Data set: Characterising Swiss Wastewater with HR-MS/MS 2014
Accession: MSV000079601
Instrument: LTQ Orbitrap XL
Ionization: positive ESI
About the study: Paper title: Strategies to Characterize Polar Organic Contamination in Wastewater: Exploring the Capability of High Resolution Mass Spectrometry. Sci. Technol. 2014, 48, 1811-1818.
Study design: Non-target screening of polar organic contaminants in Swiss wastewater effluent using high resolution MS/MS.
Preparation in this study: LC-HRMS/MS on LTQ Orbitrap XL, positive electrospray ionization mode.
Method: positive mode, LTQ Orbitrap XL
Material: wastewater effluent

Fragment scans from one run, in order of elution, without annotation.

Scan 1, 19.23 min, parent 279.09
(148.8757,602)
(200.8876,1000)
(203.9996,43)
(204.7742,791)
(210.9096,35)
(222.8351,30)
(232.9594,82)
(246.9105,424)
(261.1223,100)

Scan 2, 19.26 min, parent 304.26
(112.8463,688)
(182.0491,928)
(197.9067,145)
(198.8998,173)
(218.0001,477)
(235.8619,191)
(244.0335,158)
(258.0541,232)
(262.0427,351)
(270.8683,146)
(272.0012,606)
(286.1409,280)
(286.9600,1000)
(287.8730,184)

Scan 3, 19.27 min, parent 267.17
(124.9897,119)
(146.9643,111)
(153.0371,134)
(171.9049,152)
(192.8565,134)
(203.2270,120)
(207.0380,198)
(207.9238,110)
(210.9559,783)
(221.1012,385)
(224.9881,143)
(234.7994,333)
(236.9223,125)
(249.0177,1000)

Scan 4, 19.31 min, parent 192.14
(118.9736,151)
(156.0104,183)
(159.8772,138)
(174.0189,1000)
(175.0920,33)

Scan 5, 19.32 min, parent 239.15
(77.9343,88)
(88.8980,281)
(90.9136,151)
(132.8451,706)
(146.9957,113)
(160.9880,127)
(176.9942,148)
(182.0452,382)
(193.1056,196)
(194.8854,276)
(203.1695,410)
(206.9279,578)
(221.0912,1000)
(222.0712,104)

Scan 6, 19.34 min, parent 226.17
(91.0318,55)
(132.8503,97)
(140.8731,55)
(141.9966,176)
(144.1704,80)
(166.0024,219)
(168.8777,121)
(169.9739,1000)
(184.0283,538)
(190.9491,57)
(193.9022,466)
(198.0631,105)
(208.0972,582)
(218.9605,83)

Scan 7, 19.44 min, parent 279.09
(148.8530,567)
(200.9478,1000)
(210.9769,30)
(219.1219,39)
(223.0229,59)
(233.0996,79)
(246.9576,323)
(251.1211,36)
(261.0111,104)

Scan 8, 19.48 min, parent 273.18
(187.0266,30)
(191.0115,40)
(202.9422,56)
(204.8419,182)
(210.9648,55)
(215.0624,132)
(217.0074,52)
(227.0595,156)
(228.0359,41)
(241.0252,279)
(245.0237,81)
(255.0260,1000)

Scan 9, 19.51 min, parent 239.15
(89.0291,198)
(90.9661,142)
(133.0014,805)
(165.0385,114)
(170.8874,106)
(176.9855,121)
(178.9971,150)
(182.0550,503)
(192.8496,110)
(195.1287,196)
(197.1117,134)
(202.9632,186)
(206.9227,927)
(221.0475,1000)

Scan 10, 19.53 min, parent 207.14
(71.9002,99)
(88.9485,399)
(101.0013,106)
(129.0489,141)
(132.9224,764)
(144.9907,389)
(148.8578,82)
(150.9264,1000)
(163.0865,87)
(164.8967,231)
(174.8460,785)
(178.9981,123)
(188.9649,709)
(191.8524,91)

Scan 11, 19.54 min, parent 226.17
(97.8909,66)
(104.8552,76)
(129.0496,56)
(135.0423,182)
(135.8273,113)
(142.0536,58)
(149.8907,85)
(170.0512,1000)
(180.9689,66)
(183.9558,748)
(194.0269,618)
(201.0443,73)
(208.0587,315)
(209.1282,315)

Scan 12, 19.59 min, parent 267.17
(98.8958,274)
(117.1159,101)
(150.9335,226)
(160.9568,330)
(167.1477,113)
(192.9664,135)
(208.9912,131)
(210.9398,807)
(221.0199,521)
(225.1029,144)
(231.1111,102)
(234.8811,311)
(249.2196,1000)
(250.9206,118)

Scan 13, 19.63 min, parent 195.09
(88.9687,549)
(124.9620,102)
(130.9728,279)
(132.9600,498)
(135.0134,274)
(137.8837,969)
(138.8454,138)
(148.9130,352)
(151.0410,112)
(153.1952,93)
(159.0052,171)
(162.1673,204)
(167.1172,106)
(176.8873,1000)

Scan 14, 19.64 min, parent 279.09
(148.8208,640)
(200.8307,971)
(204.8157,1000)
(219.0119,65)
(220.8925,30)
(222.9893,44)
(232.9818,104)
(246.9757,305)
(261.0685,57)

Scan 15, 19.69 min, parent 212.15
(118.9164,49)
(125.8796,151)
(134.1691,83)
(144.1165,52)
(152.9294,79)
(155.9175,105)
(163.0115,94)
(166.0716,225)
(167.9424,44)
(170.0515,519)
(179.9146,562)
(193.9856,1000)
(195.1057,222)

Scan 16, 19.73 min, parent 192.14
(118.9273,189)
(155.9091,117)
(159.8824,90)
(174.0206,1000)
(174.9642,48)

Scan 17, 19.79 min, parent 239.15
(88.9000,77)
(90.9256,114)
(132.9650,511)
(141.1055,119)
(177.0356,204)
(179.0810,84)
(182.0841,269)
(193.0093,239)
(195.1049,361)
(203.1839,124)
(206.9083,641)
(208.1721,63)
(221.0605,1000)
(222.0292,69)

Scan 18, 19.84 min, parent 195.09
(88.9234,287)
(107.0909,43)
(121.1050,122)
(133.1140,98)
(134.9409,67)
(136.0932,45)
(137.9154,541)
(148.9369,187)
(151.9093,32)
(158.9817,72)
(167.0464,78)
(176.9892,1000)

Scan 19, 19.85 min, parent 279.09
(148.8402,681)
(200.9137,1000)
(203.9831,30)
(204.7843,889)
(219.0642,35)
(222.9038,65)
(232.9694,75)
(236.9661,43)
(246.9918,383)
(261.1186,113)

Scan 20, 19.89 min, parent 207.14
(71.8947,123)
(88.9039,365)
(90.9679,119)
(128.9878,112)
(131.0154,69)
(133.0510,496)
(138.9638,94)
(144.9317,327)
(150.9244,1000)
(161.0172,116)
(165.1291,151)
(174.9551,482)
(178.9299,160)
(188.9789,491)

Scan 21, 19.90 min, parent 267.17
(133.1028,110)
(154.9519,150)
(181.9898,119)
(189.0302,86)
(190.0920,82)
(190.9495,89)
(203.0341,90)
(206.9793,128)
(207.9691,92)
(210.9059,589)
(220.9328,379)
(225.0599,148)
(235.0101,443)
(248.9857,1000)

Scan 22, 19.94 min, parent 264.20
(150.0771,33)
(158.1701,68)
(190.9008,192)
(200.0068,36)
(202.1472,121)
(217.9068,179)
(219.0057,149)
(222.0765,214)
(231.2670,41)
(231.8831,1000)
(236.0655,49)
(246.0355,498)
(246.8632,100)
(249.9334,43)

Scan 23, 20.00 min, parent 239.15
(88.9756,361)
(91.0055,151)
(132.9591,562)
(138.8495,60)
(174.9622,72)
(176.9926,93)
(181.9860,340)
(183.0871,63)
(193.0748,188)
(195.0553,319)
(197.0181,178)
(202.9479,60)
(206.9589,691)
(221.0134,1000)

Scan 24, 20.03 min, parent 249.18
(151.1129,35)
(175.0342,41)
(179.1177,33)
(189.0325,103)
(190.9255,52)
(193.0315,56)
(202.9066,140)
(205.1052,86)
(213.0831,65)
(216.7475,301)
(231.0555,1000)

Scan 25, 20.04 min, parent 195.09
(88.8997,241)
(120.8797,87)
(132.9692,209)
(135.0048,87)
(136.0363,36)
(137.0175,42)
(138.0704,651)
(149.1093,126)
(150.8495,90)
(151.8928,60)
(153.0283,76)
(161.9730,71)
(176.9742,1000)
(177.9352,59)

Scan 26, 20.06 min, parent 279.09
(148.8178,589)
(200.9263,1000)
(204.0647,36)
(204.8035,952)
(218.8543,41)
(222.9839,103)
(232.8700,126)
(246.9780,488)
(260.9024,96)

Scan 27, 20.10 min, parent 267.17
(137.0988,126)
(149.0193,164)
(154.8215,151)
(180.8287,113)
(206.8821,207)
(209.0364,138)
(210.9259,712)
(220.9606,533)
(222.1615,138)
(224.9578,232)
(234.9904,1000)
(238.8440,218)
(248.9033,875)
(250.8790,141)

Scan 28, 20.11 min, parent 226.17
(110.9611,110)
(132.9554,143)
(142.0361,75)
(147.8645,79)
(162.0210,126)
(170.0585,1000)
(178.8864,117)
(179.9981,107)
(183.9634,905)
(194.1109,540)
(197.9550,71)
(208.1302,441)
(208.7727,243)
(210.8923,248)

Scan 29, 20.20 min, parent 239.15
(77.9692,115)
(88.9841,205)
(90.9505,42)
(132.8992,475)
(157.1468,63)
(171.2029,72)
(177.0715,265)
(181.0287,40)
(192.9258,281)
(195.1070,186)
(203.0828,50)
(206.9392,772)
(208.0677,42)
(220.9991,1000)

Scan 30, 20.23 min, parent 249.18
(121.0052,40)
(165.1357,31)
(173.0094,47)
(189.0607,75)
(191.0294,115)
(202.9238,80)
(205.1236,47)
(207.1339,58)
(213.0527,67)
(216.8900,229)
(231.0091,1000)

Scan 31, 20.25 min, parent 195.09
(88.8880,242)
(96.9790,44)
(109.9759,34)
(118.8883,39)
(130.8407,33)
(132.8955,269)
(136.8750,36)
(137.9487,618)
(149.0140,55)
(151.1921,97)
(162.8022,1000)
(165.0811,54)
(166.9473,147)
(177.0181,565)

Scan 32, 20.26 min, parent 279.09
(148.8371,846)
(200.9277,1000)
(204.7827,932)
(218.8355,52)
(223.0270,69)
(233.0279,159)
(246.9812,443)
(261.0429,172)

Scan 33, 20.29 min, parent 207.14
(88.8803,376)
(119.0019,80)
(129.1162,125)
(132.9416,733)
(135.0941,72)
(144.9593,353)
(149.0327,87)
(150.9173,1000)
(163.0415,108)
(164.9595,124)
(174.8913,854)
(176.8732,112)
(178.9875,147)
(189.0315,399)

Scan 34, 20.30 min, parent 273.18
(151.1199,35)
(160.9530,33)
(188.0046,48)
(197.0857,112)
(205.0044,250)
(208.9519,80)
(210.8668,38)
(215.0968,48)
(217.0639,96)
(227.0259,253)
(228.9576,76)
(237.0240,70)
(241.0150,267)
(254.9883,1000)

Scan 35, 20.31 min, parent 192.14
(118.9322,137)
(155.9565,182)
(159.9452,103)
(174.0076,1000)

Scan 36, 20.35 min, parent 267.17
(98.9473,295)
(118.9687,134)
(133.0454,180)
(154.8552,396)
(179.0287,132)
(189.1199,117)
(191.0486,164)
(208.8660,223)
(210.9299,1000)
(220.9462,418)
(223.8970,112)
(234.9095,637)
(239.1037,122)
(249.0886,945)

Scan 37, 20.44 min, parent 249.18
(167.0029,38)
(172.9464,39)
(187.1241,38)
(189.0409,110)
(190.9586,67)
(192.9498,50)
(203.0180,78)
(205.0815,58)
(207.0352,54)
(216.7908,263)
(230.9631,1000)

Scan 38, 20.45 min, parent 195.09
(88.8863,101)
(96.8633,62)
(108.9675,68)
(121.0042,55)
(132.9596,208)
(135.1788,50)
(137.9041,960)
(148.9427,115)
(151.0269,170)
(152.9338,62)
(162.9832,1000)
(167.0155,87)
(176.9336,467)
(177.9072,40)

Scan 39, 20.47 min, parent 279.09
(148.8887,665)
(181.0610,30)
(200.9005,995)
(204.7628,1000)
(223.0104,79)
(233.0642,121)
(236.9265,35)
(246.9113,489)
(250.9784,54)
(261.0070,129)
(275.1562,32)

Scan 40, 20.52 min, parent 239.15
(89.0334,142)
(90.9004,203)
(118.8698,263)
(133.0549,851)
(146.8422,129)
(151.0593,143)
(179.0818,152)
(182.1080,352)
(192.8400,143)
(194.8485,249)
(202.9663,357)
(206.8387,1000)
(209.0226,203)
(221.1052,659)

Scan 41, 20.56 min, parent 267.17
(119.0737,78)
(173.0240,59)
(189.1159,128)
(207.0531,104)
(209.0830,114)
(210.9264,1000)
(220.9413,270)
(223.0368,79)
(225.0235,238)
(231.1759,82)
(234.8873,370)
(237.0407,100)
(249.0600,621)
(250.8082,145)

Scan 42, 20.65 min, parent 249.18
(151.1800,30)
(160.9515,55)
(173.0163,40)
(175.0640,31)
(189.0153,108)
(193.0182,68)
(203.0431,123)
(213.0718,72)
(216.8495,179)
(221.0045,48)
(230.9752,1000)

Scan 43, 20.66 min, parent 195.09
(88.9534,356)
(97.0104,34)
(133.0476,229)
(135.0274,139)
(137.8420,1000)
(148.9523,85)
(151.0747,59)
(152.8096,36)
(158.9258,41)
(160.1685,34)
(167.0623,160)
(177.0173,519)
(178.0568,60)
(180.8915,77)

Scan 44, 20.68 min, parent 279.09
(148.9057,696)
(166.9429,81)
(181.0519,48)
(191.1105,38)
(195.0799,39)
(200.9595,958)
(203.9498,48)
(204.7891,1000)
(221.1345,31)
(222.9591,97)
(232.9551,164)
(237.1077,60)
(246.9831,430)
(261.2591,79)

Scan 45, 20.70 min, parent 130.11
(59.9106,414)
(69.9167,49)
(84.0923,1000)
(97.9650,304)
(111.8731,132)
(112.8618,132)

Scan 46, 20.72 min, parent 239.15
(78.0561,172)
(91.0414,84)
(132.9774,1000)
(172.9826,79)
(175.0156,116)
(180.9936,92)
(182.0204,501)
(182.8843,130)
(193.0191,71)
(195.1453,416)
(197.0878,235)
(206.9261,678)
(221.0783,954)
(224.8544,93)

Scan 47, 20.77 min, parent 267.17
(98.8674,200)
(118.9664,75)
(147.0763,61)
(153.0235,107)
(155.0041,201)
(181.9035,206)
(198.9627,57)
(209.1525,85)
(210.9718,566)
(220.9355,329)
(222.1946,64)
(225.1520,289)
(234.9494,416)
(249.0258,1000)

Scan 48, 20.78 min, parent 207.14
(71.9859,119)
(88.8818,313)
(117.1390,44)
(118.9413,93)
(122.9903,44)
(128.9416,101)
(132.8903,602)
(145.0974,350)
(149.0277,105)
(150.9454,1000)
(160.9759,48)
(165.0139,94)
(174.8500,634)
(189.0258,516)

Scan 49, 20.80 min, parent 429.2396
(180.0625,60)
(282.9073,111)
(307.1049,99)
(309.3025,209)
(318.8818,101)
(329.0608,877)
(341.0416,127)
(370.8895,120)
(372.2919,77)
(383.1700,170)
(386.9878,64)
(411.4974,66)
(420.0770,1000)
(420.7737,60)

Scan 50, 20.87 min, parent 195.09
(88.9241,595)
(109.9767,111)
(119.0515,99)
(124.9459,48)
(133.0342,376)
(134.9485,116)
(137.8826,987)
(149.0255,157)
(158.9350,56)
(162.0415,47)
(165.0328,87)
(167.1209,135)
(176.9698,1000)
(177.9142,51)

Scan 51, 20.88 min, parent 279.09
(148.9068,645)
(200.9632,1000)
(205.1975,59)
(218.0424,32)
(220.8853,46)
(232.9934,148)
(235.8602,34)
(237.0547,54)
(247.0366,332)
(261.1386,144)

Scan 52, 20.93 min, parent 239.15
(77.9647,252)
(88.9290,223)
(119.0951,81)
(132.9673,505)
(151.0260,181)
(171.0027,63)
(181.1869,71)
(182.1209,301)
(182.9168,59)
(193.1561,317)
(194.9793,189)
(206.9756,835)
(211.1056,161)
(221.0624,1000)

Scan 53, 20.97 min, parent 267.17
(98.8830,141)
(132.9581,135)
(154.9269,231)
(160.9844,154)
(196.8190,134)
(206.9345,136)
(208.9009,175)
(210.8181,372)
(220.7877,354)
(223.9335,121)
(231.0893,192)
(234.8393,252)
(238.9356,164)
(249.0256,1000)

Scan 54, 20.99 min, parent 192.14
(118.9280,163)
(156.0441,93)
(174.0292,1000)

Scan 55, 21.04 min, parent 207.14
(71.9681,86)
(88.8949,395)
(116.9311,69)
(129.0733,105)
(131.9706,43)
(132.9683,694)
(144.9260,442)
(146.9914,88)
(150.9139,1000)
(160.8478,113)
(164.9220,65)
(171.1256,54)
(174.7828,640)
(188.9893,442)

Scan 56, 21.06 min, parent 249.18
(173.0431,45)
(189.0340,100)
(190.9742,35)
(192.9286,35)
(202.8624,71)
(207.1424,34)
(216.8305,151)
(221.1675,39)
(230.9720,1000)
(231.8194,36)

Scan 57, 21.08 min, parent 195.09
(88.9032,474)
(95.0344,61)
(109.0646,82)
(109.9128,235)
(130.8516,60)
(132.9904,271)
(134.9930,126)
(136.0023,89)
(137.8492,1000)
(149.0238,104)
(153.1248,107)
(165.0730,72)
(166.8345,115)
(176.9929,892)

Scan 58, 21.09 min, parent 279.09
(148.8528,731)
(200.9311,951)
(204.8061,1000)
(223.1310,32)
(232.9262,113)
(246.9606,340)
(260.9312,77)

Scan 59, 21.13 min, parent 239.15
(77.8932,217)
(88.9933,260)
(132.9055,853)
(151.0427,182)
(165.0157,142)
(176.9099,168)
(177.9787,95)
(181.0571,174)
(182.1113,300)
(192.9040,285)
(195.0684,529)
(197.0110,224)
(206.9675,918)
(220.9750,1000)

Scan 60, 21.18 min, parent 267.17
(98.8512,215)
(154.8217,177)
(160.8972,79)
(206.8579,66)
(210.9887,316)
(216.9871,81)
(220.8096,208)
(224.1679,72)
(234.9866,356)
(236.9515,70)
(238.0403,79)
(238.9429,94)
(248.9792,1000)
(250.1213,78)
